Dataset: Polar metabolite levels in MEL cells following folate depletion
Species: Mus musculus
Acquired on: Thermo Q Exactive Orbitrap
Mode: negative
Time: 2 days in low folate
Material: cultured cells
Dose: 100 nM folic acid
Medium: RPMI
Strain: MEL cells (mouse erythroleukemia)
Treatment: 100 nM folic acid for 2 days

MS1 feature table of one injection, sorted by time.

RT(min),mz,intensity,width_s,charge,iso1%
12.08,287.930,5.0e4,12,-,-
12.08,259.974,4.6e4,12,-,-
12.08,150.938,4.1e4,30,-,-
12.08,560.890,3.7e4,9,-,-
12.08,73.030,3.5e4,14,-,-
12.12,282.954,2.0e5,14,-,-
12.12,414.973,1.8e5,21,-,-
12.12,421.961,1.6e5,12,-,-
12.12,335.990,1.3e5,14,-,-
12.12,125.900,1.1e5,9,-,-
12.12,437.926,9.5e4,16,-,-
12.12,362.052,6.4e4,14,-,-
12.12,398.957,6.3e4,16,-,-
12.12,260.453,6.2e4,12,-,-
12.12,132.031,4.2e4,12,-,-
12.12,154.948,4.0e4,9,-,-
12.12,72.970,3.9e4,9,-,-
12.16,302.967,2.2e5,12,-,-
12.16,169.493,1.8e5,14,2,34
12.16,429.950,1.6e5,12,-,-
12.16,174.938,1.5e5,14,-,-
12.16,304.983,1.4e5,12,-,-
12.16,194.937,1.2e5,12,-,-
12.16,306.999,1.0e5,12,-,-
12.16,320.978,8.3e4,12,-,-
12.16,602.910,7.0e4,12,-,-
12.16,618.886,6.8e4,16,-,-
12.16,844.939,6.8e4,9,-,-
12.16,74.994,5.8e4,21,-,-
12.16,580.932,5.7e4,9,-,-
12.16,185.119,3.3e4,37,-,-
12.20,259.023,6.2e5,19,1,10
12.20,360.972,5.3e5,16,-,-
12.20,191.010,3.6e5,9,-,-
12.20,388.936,2.0e5,16,-,-
12.20,376.937,2.0e5,16,-,-
12.20,678.991,1.4e5,12,-,-
12.20,196.932,1.1e5,12,-,-
12.20,176.917,9.1e4,9,-,-
12.20,312.951,8.2e4,9,-,-
12.20,241.012,7.3e4,14,-,-
12.20,138.981,7.3e4,16,-,-
12.20,212.835,5.9e4,18,-,-
12.20,422.960,5.1e4,9,-,-
12.20,218.459,5.0e4,12,-,-
12.20,163.062,4.9e4,67,-,-
12.20,138.020,4.5e4,12,-,-
12.20,116.935,4.0e4,12,-,-
12.24,196.924,5.4e5,12,-,-
12.24,144.981,3.9e5,14,-,-
12.24,98.956,3.8e5,14,-,-
12.24,211.002,3.6e5,16,-,-
12.24,152.918,3.0e5,12,-,-
12.24,264.953,1.6e5,32,-,-
12.24,458.940,1.3e5,12,-,-
12.24,138.971,1.1e5,23,-,-
12.24,409.045,1.0e5,12,-,-
12.24,195.927,8.7e4,12,-,-
12.24,363.036,7.6e4,14,-,-
12.24,272.042,7.5e4,16,-,-
12.24,135.046,4.5e4,9,-,-
12.24,97.960,4.3e4,9,-,-
12.28,391.034,6.3e5,12,1,16
12.28,118.942,4.2e5,12,-,-
12.28,375.039,3.8e5,21,-,-
12.28,190.931,2.5e5,12,-,-
12.28,310.970,1.8e5,9,-,-
12.28,390.038,1.7e5,12,-,-
12.28,95.006,1.4e5,7,-,-
12.28,216.910,1.2e5,9,-,-
12.28,122.025,1.1e5,86,-,-
12.28,252.982,6.4e4,9,-,-
12.28,214.833,4.1e4,16,-,-
12.28,93.035,4.1e4,9,-,-
12.28,169.000,3.6e4,12,-,-
12.28,507.994,3.1e4,12,-,-
12.32,217.017,5.4e5,19,-,-
12.32,246.978,5.3e5,14,-,-
12.32,213.002,4.3e5,16,-,-
12.32,228.967,3.8e5,14,-,-
12.32,231.000,2.7e5,16,-,-
12.32,295.996,2.3e5,21,-,-
12.32,406.994,1.4e5,9,-,-
12.32,296.991,1.3e5,21,-,-
12.32,579.947,1.2e5,9,-,-
12.32,374.043,1.0e5,16,-,-
12.32,580.261,9.1e4,166,-,-
12.32,463.006,8.5e4,12,-,-
12.32,126.989,7.8e4,9,-,-
12.32,444.954,7.3e4,16,-,-
12.32,137.036,7.1e4,419,-,-
12.32,130.999,6.7e4,14,-,-
12.32,407.006,6.7e4,14,-,-
12.32,425.005,5.4e4,9,-,-
12.32,167.992,4.7e4,12,-,-
12.32,821.980,4.5e4,12,-,-
12.35,191.033,3.0e5,14,-,-
12.35,252.469,2.9e5,14,-,-
12.35,191.109,2.6e5,21,-,-
12.35,260.475,1.5e5,14,-,-
12.35,259.459,1.4e5,14,-,-
12.35,95.006,1.2e5,7,-,-
12.35,266.947,1.1e5,14,-,-
12.35,299.030,8.1e4,14,-,-
12.35,358.056,7.5e4,9,-,-
12.35,250.987,6.9e4,16,-,-
12.35,84.022,6.6e4,12,-,-
12.35,521.959,5.5e4,14,-,-
12.35,232.989,5.3e4,12,-,-
12.35,150.939,4.5e4,16,-,-
12.37,519.925,2.1e5,12,-,-
12.39,183.997,4.1e5,16,-,-
12.39,537.936,2.5e5,16,-,-
12.39,191.092,2.0e5,19,-,-
12.39,98.967,1.5e5,163,-,-
12.39,216.020,1.4e5,19,-,-
12.39,322.046,9.7e4,26,-,-
12.39,101.061,7.9e4,176,-,-
12.39,492.963,7.6e4,12,-,-
12.39,200.994,5.3e4,16,-,-
12.39,500.953,5.2e4,8,-,-
12.39,166.015,4.8e4,14,-,-
12.43,301.532,2.8e5,16,2,30
12.43,230.530,2.2e5,12,-,-
12.43,105.936,1.8e5,240,-,-
12.43,365.038,1.4e5,16,-,-
12.43,462.068,1.2e5,14,-,-
12.43,205.036,1.1e5,23,-,-
12.43,296.999,1.1e5,23,-,-
12.43,129.093,6.2e4,253,-,-
12.43,541.908,6.0e4,16,-,-
12.43,271.023,3.2e4,9,-,-
12.43,168.013,3.1e4,30,-,-
12.47,123.902,5.1e5,44,-,-
12.47,371.976,2.8e5,50,-,-
12.47,125.901,1.8e5,33,-,-
12.47,390.983,1.1e5,23,-,-
12.47,234.984,5.8e4,28,-,-
12.47,626.056,4.8e4,12,-,-
12.47,137.025,4.7e4,393,-,-
12.47,199.002,4.6e4,14,-,-
12.47,336.329,4.0e4,72,-,-
12.47,147.067,3.7e4,28,-,-
12.47,182.029,3.6e4,54,-,-
12.51,500.973,1.6e5,28,-,-
12.51,214.834,6.5e4,35,-,-
12.51,449.953,3.9e4,16,-,-
12.51,86.025,3.2e4,12,-,-
12.55,450.950,1.5e5,40,-,-
12.55,399.011,1.3e5,19,-,-
12.55,213.151,3.8e4,26,-,-
12.59,87.009,3.4e5,9,-,-
12.59,191.027,2.4e5,19,-,-
12.59,190.948,8.1e4,30,-,-
12.59,338.041,5.9e4,14,-,-
12.59,269.249,4.3e4,35,-,-
12.59,159.067,3.9e4,150,-,-
12.59,190.037,3.6e4,28,-,-
12.63,191.029,3.2e5,21,-,-
12.63,319.032,6.6e4,26,-,-
12.63,297.154,5.8e4,225,-,-
12.63,142.999,5.1e4,28,-,-
12.63,191.003,5.1e4,14,-,-
12.63,137.941,3.8e4,50,-,-
12.67,191.090,9.0e4,21,-,-
12.67,154.999,8.9e4,44,-,-
12.67,131.083,6.8e4,14,-,-
12.67,374.969,6.5e4,35,-,-
12.67,174.948,5.8e4,56,-,-
12.67,173.083,3.8e4,178,-,-
12.67,203.835,3.5e4,21,-,-
12.70,247.010,2.5e5,16,-,-
12.70,422.089,1.1e5,14,-,-
12.70,429.022,9.7e4,16,-,-
12.70,153.986,9.6e4,26,-,-
12.70,176.936,8.8e4,47,-,-
12.70,72.993,4.4e4,35,-,-
12.70,402.274,4.1e4,19,-,-
12.70,190.952,3.7e4,9,-,-
12.74,410.928,1.8e5,26,-,-
12.74,410.916,1.2e5,28,1,25
12.74,107.934,1.0e5,118,-,-
12.74,426.892,8.2e4,27,-,-
12.74,132.868,5.7e4,26,-,-
12.74,212.835,5.6e4,35,-,-
12.74,432.911,4.4e4,21,-,-
12.74,216.831,3.1e4,14,-,-
12.78,189.005,2.5e5,14,-,-
12.78,198.955,1.5e5,345,-,-
12.78,191.110,7.5e4,9,-,-
12.78,193.969,5.9e4,19,-,-
12.78,157.051,3.6e4,143,-,-
12.82,84.009,5.0e5,7,-,-
12.82,349.043,4.4e5,16,1,15
12.82,96.978,1.7e5,16,-,-
12.82,235.171,4.7e4,149,-,-
12.82,312.951,4.3e4,34,-,-
12.82,226.182,3.6e4,57,-,-
12.82,233.155,3.4e4,54,-,-
12.82,252.054,3.3e4,12,-,-
12.82,140.036,3.3e4,390,-,-
12.86,85.030,4.9e5,16,-,-
12.86,87.009,2.5e5,12,-,-
12.86,229.013,1.8e5,37,-,-
12.86,276.984,1.5e5,16,-,-
12.86,116.072,1.4e5,202,-,-
12.86,83.014,1.2e5,28,-,-
12.86,154.966,1.1e5,16,-,-
12.86,73.030,7.0e4,26,-,-
12.86,354.962,5.8e4,16,-,-
12.86,72.970,3.9e4,75,-,-
12.86,295.886,3.6e4,14,-,-
12.86,253.003,3.5e4,14,-,-
12.86,404.133,3.5e4,9,-,-
12.86,275.987,3.5e4,12,-,-
12.86,276.933,3.3e4,12,-,-
12.90,338.050,1.8e5,16,-,-
12.90,125.900,1.4e5,20,-,-
12.90,278.999,5.4e4,59,-,-
12.90,219.052,3.2e4,16,-,-
12.90,286.920,3.1e4,16,-,-
12.94,524.984,3.3e5,13,1,10
12.94,78.959,2.5e5,12,-,-
12.94,191.012,1.9e5,24,-,-
12.94,295.998,5.8e4,25,-,-
12.94,261.989,4.6e4,16,-,-
12.94,272.974,3.9e4,18,-,-
12.94,74.994,3.7e4,119,-,-
12.98,84.009,5.7e5,14,-,-
12.98,147.030,5.0e5,63,-,-
12.98,197.987,3.2e5,18,1,9
12.98,313.005,2.4e5,56,-,-
12.98,191.108,6.8e4,22,-,-
12.98,191.091,4.6e4,25,-,-
12.98,118.999,4.5e4,11,-,-
12.98,153.997,3.9e4,18,-,-
12.98,191.005,3.6e4,11,-,-
12.98,390.117,3.5e4,11,-,-
12.98,117.056,3.2e4,156,-,-
12.98,337.042,3.1e4,9,-,-
13.02,220.505,2.0e5,17,-,-
13.02,96.978,1.8e5,16,-,-
13.02,532.969,9.0e4,11,-,-
13.02,540.958,7.8e4,12,-,-
13.02,565.936,7.0e4,20,-,-
13.02,385.064,4.0e4,53,-,-
13.02,383.048,3.7e4,26,-,-
13.02,190.934,3.7e4,13,-,-
13.02,150.939,3.5e4,81,-,-
13.02,138.971,3.2e4,18,-,-
13.04,559.933,5.4e5,16,1,14
13.04,78.959,3.1e5,12,-,-
13.04,362.052,3.1e5,17,1,11
13.04,191.030,1.7e5,30,-,-
13.04,279.462,1.1e5,14,-,-
13.04,551.947,6.7e4,11,-,-
13.04,191.032,6.3e4,24,-,-
13.04,562.934,6.3e4,14,-,-
13.04,574.908,5.4e4,12,-,-
13.04,260.489,5.1e4,16,-,-
13.04,356.977,4.6e4,57,-,-
13.04,213.187,3.2e4,58,-,-
13.07,581.915,1.4e5,17,-,-
13.07,272.472,9.9e4,17,-,-
13.07,370.022,8.2e4,15,-,-
13.07,440.073,8.0e4,17,-,-
13.07,219.533,3.6e4,10,-,-
13.07,463.988,3.4e4,13,-,-
13.07,468.068,3.3e4,17,-,-
13.07,154.088,3.2e4,158,-,-
13.09,116.983,3.6e5,14,-,-
13.09,271.974,1.8e5,19,-,-
13.09,125.900,1.3e5,7,-,-
13.09,601.011,6.2e4,12,-,-
13.09,312.009,5.5e4,38,-,-
13.09,152.535,4.6e4,7,-,-
13.09,376.101,4.0e4,16,-,-
13.09,207.014,3.5e4,19,-,-
13.09,237.008,3.2e4,9,-,-
13.12,289.011,1.2e5,12,-,-
13.12,187.098,4.1e4,201,-,-
13.12,248.024,3.9e4,13,-,-
13.14,386.931,5.9e4,13,-,-
13.14,374.969,4.5e4,18,-,-
13.14,326.189,3.8e4,280,-,-
13.14,180.522,3.1e4,16,-,-
13.14,128.072,3.1e4,6,-,-
13.17,87.009,2.3e5,16,-,-
13.17,244.047,1.5e5,10,-,-
13.17,444.954,3.2e4,83,-,-
13.19,158.994,4.1e4,28,-,-
13.21,226.532,4.5e5,13,2,22
13.21,125.900,9.4e4,6,-,-
13.21,323.063,3.8e4,15,-,-
13.24,136.965,2.7e5,9,-,-
13.24,314.909,4.2e4,13,-,-
13.24,94.984,3.4e4,12,-,-
13.26,475.050,3.6e5,13,1,15
13.26,491.014,7.6e4,13,-,-
13.26,497.032,7.3e4,13,-,-
13.26,225.526,7.2e4,15,-,-
13.26,551.045,6.2e4,15,-,-
13.26,512.998,3.3e4,9,-,-
13.26,199.135,3.2e4,36,-,-
13.29,361.043,1.3e5,13,-,-
13.29,497.974,7.0e4,18,-,-
13.29,265.149,6.0e4,236,-,-
13.29,170.998,5.0e4,209,-,-
13.29,154.976,4.1e4,30,-,-
13.29,204.035,3.9e4,12,-,-
13.31,84.009,5.0e5,21,-,-
13.31,174.017,3.2e5,106,-,-
13.31,367.053,1.6e5,74,1,18
13.31,191.012,8.2e4,16,-,-
13.31,312.997,6.3e4,12,-,-
13.31,240.872,4.6e4,21,-,-
13.36,94.993,2.4e5,75,-,-
13.44,163.062,4.1e4,390,-,-
13.46,142.999,9.8e4,31,-,-
13.49,253.003,3.3e4,92,-,-
13.49,366.516,3.2e4,25,-,-
13.51,339.201,5.7e4,259,-,-
13.51,351.059,4.5e4,49,-,-
13.51,288.951,3.8e4,92,-,-
13.51,205.000,3.2e4,16,-,-
13.51,238.890,3.1e4,51,-,-
13.54,347.027,1.3e5,24,1,15
13.54,210.973,4.0e4,71,-,-
13.54,185.083,3.9e4,272,-,-
13.54,336.900,3.6e4,129,-,-
13.54,220.937,3.6e4,57,-,-
13.56,537.980,6.5e4,19,-,-
13.61,84.009,5.7e5,42,1,3
13.61,134.865,8.2e4,37,-,-
13.64,226.997,1.0e5,59,-,-
13.64,136.864,3.9e4,39,-,-
13.64,94.984,3.5e4,36,-,-
13.64,203.835,3.2e4,31,-,-
13.66,279.471,3.4e4,18,-,-
13.66,175.017,3.3e4,28,-,-
13.69,132.868,1.2e5,37,-,-
13.69,238.021,5.3e4,45,-,-
13.69,228.994,3.6e4,55,-,-
13.69,320.897,3.5e4,54,-,-
13.71,276.933,5.1e4,223,-,-
13.71,223.799,3.7e4,34,-,-
13.71,205.833,3.6e4,36,-,-
13.74,145.099,2.0e5,19,1,8
13.74,125.901,1.3e5,55,-,-
13.79,258.922,9.0e4,319,-,-
13.79,228.933,5.3e4,54,-,-
13.79,298.915,5.3e4,51,-,-
13.81,153.113,2.1e5,19,-,-
13.81,127.004,1.2e5,19,-,-
13.81,516.969,9.3e4,19,-,-
13.84,188.940,9.2e4,58,-,-
13.84,208.935,6.0e4,52,-,-
13.86,209.010,9.1e4,13,-,-
13.89,166.958,3.1e4,73,-,-
13.94,222.916,1.2e5,55,-,-
13.96,204.914,5.1e4,54,-,-
14.01,262.908,5.0e4,51,-,-
14.01,256.891,3.6e4,46,-,-
14.01,314.887,3.4e4,51,-,-
14.11,289.021,3.7e5,16,1,12
14.11,313.932,1.1e5,37,-,-
14.11,94.984,3.2e4,21,-,-
14.16,254.016,3.6e5,105,1,8
14.16,310.903,3.2e4,81,-,-
14.18,154.948,1.8e5,55,-,-
14.18,236.006,1.2e5,55,-,-
14.18,251.016,6.6e4,37,-,-
14.18,163.025,5.5e4,104,-,-
14.18,335.028,4.9e4,41,-,-
14.18,138.988,4.2e4,122,-,-
14.21,96.978,1.6e5,64,-,-
14.21,235.080,1.5e5,35,-,-
14.21,556.976,8.5e4,16,-,-
14.21,288.968,4.8e4,15,-,-
14.21,239.141,4.7e4,280,-,-
14.23,117.020,2.7e5,119,-,-
14.26,237.125,1.6e5,420,-,-
14.26,196.090,6.2e4,28,-,-
14.26,279.070,3.7e4,37,-,-
14.26,221.155,3.4e4,68,-,-
14.28,147.030,5.2e5,111,-,-
14.28,128.036,4.5e5,22,-,-
14.28,169.099,7.5e4,99,-,-
14.28,177.029,6.6e4,139,-,-
14.28,293.064,4.4e4,29,-,-
14.28,102.020,3.6e4,105,-,-
14.28,175.033,3.5e4,26,-,-
14.28,235.122,3.2e4,77,-,-
14.30,95.980,2.5e5,64,-,-
14.30,271.082,6.3e4,23,-,-
14.30,257.088,5.4e4,25,-,-
14.30,309.173,3.6e4,129,-,-
14.30,154.063,3.2e4,25,-,-
14.30,104.036,3.2e4,104,-,-
14.33,369.200,6.3e5,20,1,12
